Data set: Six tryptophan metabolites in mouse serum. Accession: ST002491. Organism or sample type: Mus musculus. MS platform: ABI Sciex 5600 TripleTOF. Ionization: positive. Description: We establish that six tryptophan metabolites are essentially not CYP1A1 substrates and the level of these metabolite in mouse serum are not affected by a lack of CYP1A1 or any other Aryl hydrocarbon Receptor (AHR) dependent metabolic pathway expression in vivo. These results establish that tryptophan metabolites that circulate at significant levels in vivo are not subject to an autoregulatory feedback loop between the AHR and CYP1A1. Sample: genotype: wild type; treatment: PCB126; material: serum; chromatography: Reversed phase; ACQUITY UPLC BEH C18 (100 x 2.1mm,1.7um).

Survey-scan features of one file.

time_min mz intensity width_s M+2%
0.87 110.0082 7.8e3 10 -
0.95 158.9637 1.8e4 10 -
1.03 80.9473 5.3e3 7 -
1.07 203.0528 4.9e5 7 2
1.07 383.1166 2.0e5 10 4
1.07 104.1065 2.4e4 7 -
1.07 175.1189 9.7e3 12 -
1.07 169.0587 8.3e3 7 -
1.07 430.6967 5.5e3 7 -
1.07 490.6538 5.0e3 7 -
1.07 372.7388 4.9e3 7 -
1.07 202.4153 3.5e3 7 -
1.07 314.7798 3.0e3 7 -
1.11 140.0680 1.3e4 7 -
1.11 325.1143 6.8e3 7 -
1.11 85.0284 3.7e3 7 -
1.11 127.0386 3.2e3 7 -
1.11 145.0500 2.7e3 7 -
1.15 427.0959 2.2e4 7 -
1.15 449.0777 1.7e4 7 -
1.15 471.0605 8.5e3 7 -
1.15 515.0242 5.5e3 7 -
1.19 144.1016 1.9e4 7 -
1.19 187.0578 2.5e3 10 -
1.27 197.0534 4.3e3 7 -
1.31 323.0058 2.7e3 12 -
1.35 375.0559 2.9e3 14 -
1.39 118.0860 4.0e4 7 -
1.39 217.0685 2.7e4 7 -
1.39 397.1336 4.7e3 7 -
1.43 204.1230 2.1e5 7 1
1.43 307.0837 1.7e5 7 -
1.43 635.1424 2.8e4 7 16
1.43 169.0355 2.3e4 7 -
1.43 150.0578 2.2e4 7 -
1.43 556.1371 1.7e4 10 -
1.43 484.1164 1.3e4 10 -
1.43 137.0452 1.3e4 7 -
1.43 278.5726 8.4e3 7 -
1.43 153.0404 8.2e3 7 -
